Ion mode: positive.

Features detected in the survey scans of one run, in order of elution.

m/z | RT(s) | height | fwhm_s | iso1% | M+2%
142.989 | 477 | 6.3e3 | 23 | - | -
261.130 | 478 | 8.5e3 | 32 | - | -
143.959 | 478 | 9.9e3 | 22 | - | -
472.363 | 478 | 7.5e3 | 12 | - | -
145.954 | 478 | 4.4e3 | 22 | - | -
445.334 | 478 | 4.2e3 | 15 | - | -
384.309 | 478 | 3.9e3 | 9 | - | -
538.335 | 479 | 1.4e4 | 4 | 21 | -
105.954 | 479 | 8.1e3 | 24 | - | -
667.557 | 479 | 6.5e3 | 4 | 43 | -
835.655 | 479 | 4.0e3 | 4 | - | -
604.432 | 479 | 3.9e3 | 7 | - | -
307.263 | 480 | 1.9e4 | 3 | 19 | -
194.153 | 480 | 1.8e4 | 130 | - | -
363.181 | 480 | 1.4e4 | 4 | 20 | 36
351.225 | 480 | 1.0e4 | 3 | - | -
289.250 | 480 | 4.7e3 | 3 | - | -
196.314 | 480 | 7.0e3 | 32 | - | -
125.986 | 480 | 2.7e4 | 1 | - | -
284.295 | 480 | 2.0e4 | 3 | - | -
256.264 | 480 | 1.1e4 | 2 | - | -
241.884 | 480 | 8.3e3 | 2 | - | -
393.209 | 480 | 7.8e3 | 1 | - | -
310.312 | 480 | 6.8e3 | 1 | - | -
382.321 | 480 | 4.4e3 | 2 | - | -
377.241 | 481 | 2.8e4 | 3 | 23 | -
197.173 | 481 | 2.4e4 | 87 | - | -
489.361 | 481 | 8.1e3 | 75 | - | -
627.531 | 481 | 6.3e3 | 10 | - | -
770.608 | 481 | 5.9e3 | 22 | - | -
371.226 | 481 | 4.0e3 | 3 | - | -
389.198 | 481 | 2.6e4 | 2 | 20 | 39
746.597 | 481 | 1.7e4 | 47 | - | -
354.284 | 481 | 6.9e3 | 13 | - | -
734.566 | 481 | 6.4e3 | 22 | - | -
564.337 | 481 | 6.4e3 | 3 | - | -
802.534 | 481 | 5.4e3 | 5 | - | -
387.197 | 481 | 5.3e3 | 3 | - | -
498.490 | 481 | 4.8e3 | 3 | 35 | -
744.587 | 481 | 1.1e4 | 10 | 49 | -
788.616 | 482 | 2.1e4 | 33 | - | -
868.543 | 482 | 4.6e3 | 24 | - | -
718.571 | 482 | 4.0e3 | 27 | 65 | -
772.611 | 482 | 7.4e3 | 50 | 39 | -
747.601 | 482 | 6.6e3 | 33 | - | -
279.092 | 482 | 2.6e4 | 67 | - | -
665.464 | 482 | 7.9e3 | 63 | - | -
422.301 | 482 | 6.4e3 | 5 | 23 | -
540.534 | 483 | 2.3e4 | 3 | 33 | 6
166.104 | 483 | 6.1e3 | 22 | - | -
538.424 | 483 | 9.0e3 | 2 | 30 | -
247.167 | 483 | 4.5e3 | 13 | - | -
280.095 | 483 | 4.8e3 | 13 | - | -
330.282 | 484 | 1.4e4 | 3 | 19 | -
236.073 | 484 | 6.2e3 | 3 | - | -
282.277 | 484 | 4.5e3 | 10 | - | -
748.524 | 484 | 4.8e3 | 31 | - | -
220.026 | 485 | 4.3e3 | 3 | - | -
560.406 | 485 | 1.3e4 | 9 | 33 | 13
564.437 | 485 | 1.0e4 | 4 | 28 | -
889.523 | 485 | 8.6e3 | 26 | 45 | 20
893.555 | 485 | 4.6e3 | 22 | 43 | -
586.419 | 486 | 2.1e4 | 5 | 30 | -
354.192 | 486 | 8.4e3 | 2 | 22 | -
393.218 | 486 | 7.0e3 | 3 | 25 | -
372.292 | 486 | 6.8e3 | 7 | 24 | -
449.139 | 486 | 5.1e3 | 3 | - | -
218.151 | 486 | 4.3e3 | 11 | - | -
659.372 | 486 | 4.2e3 | 2 | - | -
867.540 | 486 | 1.1e4 | 19 | - | -
713.447 | 486 | 6.0e3 | 5 | - | -
220.023 | 486 | 4.1e3 | 5 | - | -
158.964 | 486 | 3.9e3 | 8 | - | -
339.182 | 488 | 2.1e4 | 5 | 18 | 35
220.023 | 488 | 4.3e3 | 2 | - | -
546.392 | 488 | 7.3e3 | 6 | 40 | -
744.574 | 488 | 1.1e4 | 19 | - | -
339.287 | 488 | 1.0e4 | 3 | 20 | -
568.371 | 488 | 7.2e3 | 4 | 41 | -
283.261 | 488 | 7.2e3 | 4 | - | -
747.604 | 488 | 6.3e3 | 10 | - | -
750.529 | 488 | 6.3e3 | 8 | 32 | -
670.419 | 488 | 5.3e3 | 11 | 27 | -
638.454 | 488 | 5.1e3 | 3 | - | -
792.565 | 489 | 2.8e4 | 6 | - | -
740.543 | 489 | 2.5e4 | 2 | - | -
413.266 | 489 | 2.5e4 | 12 | 24 | -
380.208 | 489 | 2.4e4 | 5 | 22 | 39
361.234 | 489 | 1.9e4 | 46 | - | -
876.567 | 489 | 1.6e4 | 7 | 39 | 29
666.480 | 489 | 1.4e4 | 6 | 34 | 13
301.075 | 489 | 1.2e4 | 10 | 19 | -
247.241 | 489 | 1.1e4 | 4 | 19 | -
771.498 | 489 | 1.0e4 | 5 | 57 | 36
778.818 | 489 | 9.1e3 | 3 | - | -
378.208 | 489 | 8.9e3 | 5 | 23 | -
261.130 | 489 | 8.7e3 | 26 | - | -
283.265 | 489 | 8.0e3 | 3 | - | -
860.612 | 489 | 8.0e3 | 5 | 41 | 22
236.073 | 489 | 7.0e3 | 3 | - | -
824.551 | 489 | 7.0e3 | 8 | - | -
337.103 | 489 | 6.8e3 | 21 | - | -
776.527 | 489 | 5.5e3 | 3 | - | -
630.445 | 489 | 5.5e3 | 4 | 61 | -
731.525 | 489 | 5.1e3 | 8 | - | -
349.183 | 489 | 5.0e3 | 46 | - | -
667.477 | 489 | 4.7e3 | 3 | - | -
643.259 | 489 | 4.4e3 | 9 | - | -
463.202 | 489 | 4.2e3 | 5 | - | -
557.219 | 489 | 4.2e3 | 8 | - | -
441.297 | 489 | 4.2e3 | 8 | - | -
808.870 | 489 | 2.7e4 | 4 | 5 | -
625.391 | 489 | 2.7e4 | 11 | 36 | 8
725.830 | 489 | 2.4e4 | 3 | 8 | -
816.581 | 489 | 2.2e4 | 5 | 33 | -
790.559 | 489 | 2.0e4 | 5 | 33 | -
836.608 | 489 | 2.0e4 | 5 | 31 | 11
745.477 | 489 | 1.9e4 | 5 | 54 | 28
780.831 | 489 | 1.7e4 | 3 | - | -
741.534 | 489 | 1.7e4 | 4 | 73 | 22
798.542 | 489 | 1.7e4 | 7 | - | -
818.596 | 489 | 1.7e4 | 5 | 29 | -
783.072 | 489 | 1.6e4 | 3 | - | -
846.529 | 489 | 1.5e4 | 7 | 35 | -
728.519 | 489 | 1.4e4 | 4 | 27 | -
848.539 | 489 | 1.4e4 | 7 | 27 | -
793.559 | 489 | 1.3e4 | 4 | - | -
327.226 | 489 | 1.1e4 | 4 | 19 | -
898.549 | 489 | 1.1e4 | 5 | 40 | -
495.245 | 489 | 1.0e4 | 4 | 23 | -
437.193 | 489 | 8.9e3 | 8 | - | -
359.239 | 489 | 8.9e3 | 16 | - | -
764.546 | 489 | 8.1e3 | 4 | - | -
723.814 | 489 | 8.1e3 | 3 | - | -
713.440 | 489 | 7.3e3 | 8 | - | -
739.563 | 489 | 7.3e3 | 4 | - | -
473.263 | 489 | 6.9e3 | 7 | 29 | -
721.471 | 489 | 6.8e3 | 4 | - | -
236.070 | 489 | 6.7e3 | 7 | - | -
719.460 | 489 | 5.4e3 | 6 | 46 | -
813.558 | 489 | 4.6e3 | 6 | - | -
734.588 | 489 | 4.3e3 | 7 | - | -
896.532 | 489 | 4.2e3 | 7 | 46 | -
457.399 | 489 | 3.9e3 | 4 | - | -
681.575 | 489 | 2.5e4 | 3 | 43 | 10
700.488 | 489 | 2.0e4 | 5 | - | -
184.073 | 489 | 1.6e4 | 35 | - | -
814.569 | 489 | 1.3e4 | 5 | 24 | -
830.855 | 489 | 1.2e4 | 3 | - | -
805.065 | 489 | 7.2e3 | 3 | - | -
749.514 | 489 | 6.1e3 | 6 | - | -
568.566 | 489 | 5.4e3 | 21 | 44 | -
820.519 | 490 | 2.3e4 | 8 | 38 | 30
651.565 | 490 | 1.6e4 | 3 | 39 | -
599.501 | 490 | 4.8e3 | 8 | - | -
867.542 | 491 | 7.3e3 | 7 | - | -
719.627 | 491 | 7.2e3 | 4 | 49 | 17
612.435 | 491 | 4.6e3 | 3 | - | -
512.503 | 491 | 1.1e4 | 4 | 38 | -
365.303 | 491 | 5.4e3 | 3 | - | -
383.204 | 492 | 1.3e4 | 23 | - | -
359.236 | 493 | 7.3e3 | 2 | - | -
400.304 | 493 | 4.2e3 | 21 | - | -
158.153 | 493 | 4.1e3 | 65 | - | -
794.598 | 493 | 8.1e3 | 7 | - | -
279.096 | 493 | 1.9e4 | 3 | - | -
796.594 | 494 | 7.5e3 | 6 | - | -
421.232 | 494 | 4.6e3 | 16 | - | -
473.299 | 494 | 2.3e4 | 3 | 25 | -
451.316 | 494 | 1.2e4 | 3 | 27 | -
140.997 | 494 | 7.7e3 | 17 | - | -
494.567 | 494 | 9.3e3 | 4 | 36 | -
445.335 | 495 | 4.0e3 | 24 | - | -
99.513 | 495 | 4.7e3 | 13 | - | -
747.603 | 495 | 4.1e3 | 9 | - | -
341.304 | 496 | 5.9e3 | 3 | - | -
705.579 | 496 | 6.0e3 | 3 | 28 | -
365.196 | 496 | 5.2e3 | 4 | - | -
248.055 | 496 | 3.9e3 | 8 | - | -
220.026 | 497 | 5.4e3 | 4 | - | -
425.214 | 497 | 1.3e4 | 40 | 23 | -
705.587 | 497 | 5.8e3 | 3 | 29 | -
856.583 | 497 | 4.1e3 | 4 | - | -
336.325 | 498 | 9.6e3 | 3 | 22 | -
399.250 | 498 | 5.3e3 | 18 | - | -
354.285 | 498 | 7.8e3 | 31 | - | -
450.287 | 498 | 7.3e3 | 4 | - | -
236.070 | 498 | 7.2e3 | 3 | - | -
754.526 | 498 | 4.8e3 | 3 | - | -
734.565 | 498 | 4.0e3 | 36 | - | -
610.577 | 498 | 4.3e3 | 4 | 40 | -
340.228 | 499 | 3.8e3 | 3 | - | -
472.362 | 499 | 5.3e3 | 15 | - | -
247.163 | 499 | 4.5e3 | 2 | - | -
163.098 | 499 | 3.9e3 | 87 | - | -
516.384 | 500 | 3.9e3 | 13 | - | -
359.241 | 501 | 7.3e3 | 37 | - | -
236.073 | 501 | 6.3e3 | 2 | - | -
372.290 | 501 | 5.3e3 | 4 | 21 | -
357.137 | 502 | 8.4e3 | 73 | - | -
744.568 | 502 | 6.4e3 | 3 | - | -
341.305 | 502 | 2.3e4 | 3 | 22 | -
312.089 | 502 | 5.8e3 | 3 | - | -
236.070 | 503 | 6.5e3 | 2 | - | -
312.093 | 503 | 5.9e3 | 3 | 22 | -
705.590 | 503 | 4.2e3 | 7 | - | -
633.151 | 503 | 5.1e3 | 2 | 48 | 37
406.269 | 503 | 5.9e3 | 2 | - | -
248.059 | 503 | 4.2e3 | 11 | - | -
450.290 | 504 | 7.2e3 | 20 | - | -
280.098 | 504 | 4.0e3 | 2 | - | -
229.142 | 505 | 9.9e3 | 6 | - | -
229.139 | 505 | 1.0e4 | 2 | - | -
762.588 | 505 | 5.5e3 | 2 | - | -
220.026 | 505 | 5.3e3 | 7 | - | -
149.082 | 506 | 5.6e3 | 51 | - | -
686.435 | 506 | 4.4e3 | 14 | - | -
522.595 | 507 | 1.2e4 | 4 | 40 | -
406.264 | 507 | 5.7e3 | 20 | - | -
708.505 | 507 | 1.8e4 | 14 | - | -
685.433 | 507 | 9.7e3 | 13 | - | -
166.105 | 507 | 7.1e3 | 22 | - | -
776.584 | 507 | 5.9e3 | 3 | - | -
663.452 | 508 | 2.0e4 | 13 | - | -
768.576 | 508 | 4.1e3 | 12 | - | -
709.508 | 508 | 7.7e3 | 14 | - | -
737.512 | 508 | 5.3e3 | 4 | 47 | -
162.102 | 508 | 4.1e3 | 92 | - | -
688.534 | 509 | 2.0e4 | 4 | 39 | 10
229.139 | 509 | 1.0e4 | 4 | - | -
693.489 | 509 | 9.2e3 | 4 | 41 | -
644.508 | 510 | 2.2e4 | 4 | 37 | -
649.463 | 510 | 1.7e4 | 4 | 33 | 9
209.203 | 510 | 2.3e4 | 2 | - | -
284.295 | 510 | 2.2e4 | 1 | - | -
332.334 | 510 | 2.1e4 | 2 | - | -
312.329 | 510 | 1.4e4 | 3 | - | -
167.993 | 510 | 8.0e3 | 1 | - | -
140.998 | 510 | 5.1e3 | 12 | - | -
247.167 | 511 | 5.1e3 | 9 | - | -
600.482 | 511 | 2.4e4 | 3 | 34 | 7
236.073 | 511 | 7.2e3 | 9 | - | -
766.567 | 511 | 6.8e3 | 15 | - | -
584.486 | 511 | 6.5e3 | 4 | 40 | -
220.026 | 511 | 5.6e3 | 4 | - | -
628.514 | 511 | 4.5e3 | 4 | 37 | -
556.456 | 511 | 2.0e4 | 4 | 34 | 7
427.304 | 511 | 6.7e3 | 62 | - | -
471.328 | 511 | 4.1e3 | 13 | - | -
517.386 | 512 | 2.7e4 | 4 | 30 | 4
473.359 | 512 | 1.1e4 | 4 | 28 | -
512.428 | 512 | 7.5e3 | 4 | 31 | -
540.462 | 512 | 6.6e3 | 3 | 34 | -
261.133 | 513 | 8.9e3 | 4 | - | -
138.102 | 513 | 7.3e3 | 26 | - | -
229.142 | 514 | 1.0e4 | 3 | - | -
261.130 | 514 | 9.4e3 | 40 | - | -
236.070 | 514 | 6.4e3 | 4 | - | -
229.139 | 515 | 9.7e3 | 2 | - | -
166.105 | 515 | 7.6e3 | 34 | - | -
413.474 | 515 | 2.3e4 | 2 | 6 | -
149.023 | 515 | 1.3e4 | 4 | - | -
429.240 | 515 | 7.4e3 | 3 | 25 | -
121.028 | 515 | 4.0e3 | 4 | - | -
167.033 | 516 | 3.9e3 | 4 | - | -
229.142 | 517 | 8.9e3 | 6 | - | -
165.113 | 517 | 4.3e3 | 48 | - | -
785.585 | 518 | 1.3e4 | 19 | - | -
401.341 | 519 | 9.0e3 | 3 | - | -
234.040 | 519 | 2.3e4 | 146 | - | -
768.586 | 520 | 5.0e3 | 4 | 33 | -
788.556 | 520 | 4.8e3 | 2 | 37 | -
550.627 | 520 | 8.2e3 | 5 | 38 | 7
220.023 | 520 | 6.8e3 | 11 | - | -
248.055 | 520 | 4.6e3 | 33 | - | -
459.300 | 520 | 8.0e3 | 3 | 30 | 9
136.021 | 520 | 6.4e3 | 158 | - | -
149.084 | 520 | 4.6e3 | 2 | - | -
732.553 | 521 | 2.3e4 | 25 | 40 | -
620.435 | 521 | 7.9e3 | 14 | - | -
236.073 | 523 | 5.2e3 | 3 | - | -
220.026 | 523 | 5.9e3 | 10 | 14 | -
229.139 | 524 | 7.7e3 | 3 | - | -
321.314 | 526 | 5.8e3 | 3 | 29 | -
229.142 | 526 | 7.8e3 | 3 | - | -
149.082 | 527 | 4.7e3 | 37 | - | -
229.139 | 529 | 6.9e3 | 2 | - | -
118.122 | 530 | 5.9e3 | 14 | - | -
229.142 | 530 | 7.0e3 | 2 | - | -
312.326 | 530 | 1.1e4 | 4 | 25 | -
761.588 | 531 | 5.3e3 | 9 | - | -
220.023 | 532 | 5.9e3 | 5 | 17 | -
441.297 | 532 | 5.4e3 | 7 | 34 | -
248.055 | 533 | 4.2e3 | 4 | - | -
220.026 | 534 | 5.2e3 | 5 | - | -
520.510 | 534 | 1.2e4 | 8 | - | -
560.499 | 535 | 5.4e3 | 5 | - | -
209.202 | 540 | 2.3e4 | 3 | - | -
393.211 | 540 | 1.1e4 | 3 | - | -
167.993 | 540 | 7.5e3 | 2 | - | -
318.929 | 540 | 5.7e3 | 3 | - | -
403.243 | 540 | 4.9e3 | 3 | - | -
132.052 | 540 | 4.0e3 | 2 | - | -
229.139 | 541 | 7.2e3 | 12 | - | -
761.585 | 541 | 6.1e3 | 35 | - | -
754.531 | 541 | 4.4e3 | 4 | - | -
147.931 | 541 | 1.9e4 | 67 | - | -
149.931 | 541 | 1.8e4 | 72 | 4 | -
359.241 | 541 | 4.5e3 | 14 | - | -
220.023 | 543 | 5.6e3 | 8 | 14 | -
754.535 | 543 | 4.0e3 | 10 | 51 | -
220.026 | 544 | 5.0e3 | 3 | - | -
576.411 | 545 | 5.5e3 | 6 | - | -
166.099 | 546 | 5.3e3 | 3 | - | -
220.026 | 547 | 5.0e3 | 2 | - | -
229.139 | 553 | 5.8e3 | 2 | - | -
220.026 | 556 | 5.0e3 | 5 | - | -
220.023 | 557 | 4.9e3 | 5 | - | -
229.142 | 564 | 6.8e3 | 6 | - | -
806.562 | 567 | 4.0e3 | 29 | - | -
209.203 | 570 | 2.3e4 | 2 | - | -
312.326 | 570 | 1.1e4 | 2 | - | -
393.208 | 570 | 9.6e3 | 2 | - | -
316.930 | 570 | 8.4e3 | 2 | - | -
141.000 | 570 | 8.3e3 | 1 | - | -
132.053 | 570 | 4.7e3 | 1 | - | -
229.139 | 571 | 8.0e3 | 12 | - | -
220.023 | 571 | 5.3e3 | 10 | - | -
359.241 | 571 | 5.2e3 | 18 | 21 | -
236.070 | 571 | 5.1e3 | 4 | - | -
125.084 | 571 | 2.3e4 | 141 | - | -
166.105 | 571 | 7.8e3 | 61 | - | -
248.055 | 573 | 3.9e3 | 23 | 16 | -
532.405 | 573 | 2.1e4 | 4 | 29 | 7
220.026 | 574 | 5.5e3 | 6 | - | -
123.092 | 577 | 1.4e4 | 144 | - | -
359.238 | 577 | 4.3e3 | 4 | - | -
229.142 | 578 | 7.4e3 | 3 | - | -
532.385 | 578 | 6.1e3 | 12 | - | -
236.070 | 580 | 4.5e3 | 3 | - | -
236.073 | 582 | 5.2e3 | 3 | - | -
229.139 | 586 | 7.4e3 | 5 | - | -
236.070 | 586 | 4.8e3 | 3 | - | -
236.073 | 586 | 4.7e3 | 7 | - | -
361.237 | 587 | 4.1e3 | 5 | - | -
220.023 | 587 | 5.1e3 | 5 | - | -
261.130 | 588 | 9.9e3 | 35 | 11 | -
760.587 | 588 | 5.3e3 | 3 | 43 | 15
236.070 | 591 | 4.8e3 | 3 | 15 | -
220.026 | 591 | 5.1e3 | 4 | - | -
236.073 | 593 | 5.1e3 | 3 | - | -
229.142 | 593 | 7.6e3 | 8 | - | -
109.075 | 596 | 6.1e3 | 146 | - | -
220.026 | 597 | 5.4e3 | 9 | - | -
209.202 | 600 | 2.3e4 | 2 | - | -
332.334 | 600 | 1.7e4 | 2 | - | -
141.000 | 600 | 9.8e3 | 1 | - | -
310.314 | 600 | 7.2e3 | 3 | - | -
167.993 | 600 | 6.4e3 | 1 | - | -
280.095 | 600 | 5.7e3 | 2 | - | -
359.241 | 601 | 5.1e3 | 27 | - | -
137.107 | 601 | 4.5e3 | 137 | - | -
229.139 | 601 | 9.1e3 | 17 | - | -
149.082 | 601 | 5.0e3 | 79 | - | -
220.023 | 602 | 5.2e3 | 3 | - | -
620.436 | 602 | 4.2e3 | 46 | - | -
532.383 | 602 | 5.9e3 | 29 | - | -
150.104 | 604 | 4.0e3 | 3 | - | -
236.070 | 606 | 4.9e3 | 2 | 18 | -
361.232 | 606 | 4.1e3 | 18 | - | -
279.092 | 607 | 9.1e3 | 33 | 20 | -
220.026 | 607 | 5.3e3 | 14 | - | -
758.218 | 608 | 7.9e3 | 13 | - | -
760.217 | 609 | 4.6e3 | 8 | 47 | -
518.492 | 609 | 2.1e4 | 5 | 34 | 8
236.073 | 609 | 5.4e3 | 3 | - | -
759.220 | 609 | 5.8e3 | 12 | - | -
357.137 | 611 | 4.0e3 | 9 | - | -
576.409 | 611 | 5.2e3 | 82 | 35 | -
361.236 | 611 | 3.9e3 | 10 | - | -
229.142 | 612 | 8.9e3 | 7 | - | -
220.023 | 612 | 5.0e3 | 6 | 19 | -
429.371 | 613 | 1.1e4 | 4 | - | -
261.133 | 613 | 9.3e3 | 3 | - | -
430.378 | 613 | 7.4e3 | 5 | 28 | -
236.073 | 613 | 5.5e3 | 3 | - | -
488.353 | 614 | 4.0e3 | 3 | - | -
236.073 | 617 | 5.8e3 | 3 | - | -
236.070 | 623 | 5.5e3 | 9 | - | -
236.073 | 623 | 5.3e3 | 6 | - | -
220.023 | 629 | 5.4e3 | 7 | - | -
141.000 | 630 | 1.1e4 | 1 | - | -
510.278 | 630 | 1.0e4 | 4 | - | -
310.309 | 630 | 1.0e4 | 2 | - | -
316.934 | 630 | 8.1e3 | 2 | - | -
167.995 | 630 | 7.8e3 | 3 | - | -
382.316 | 630 | 5.4e3 | 3 | - | -
100.112 | 630 | 5.3e3 | 7 | - | -
339.348 | 630 | 4.4e3 | 1 | - | -
111.091 | 631 | 1.3e4 | 79 | 8 | -
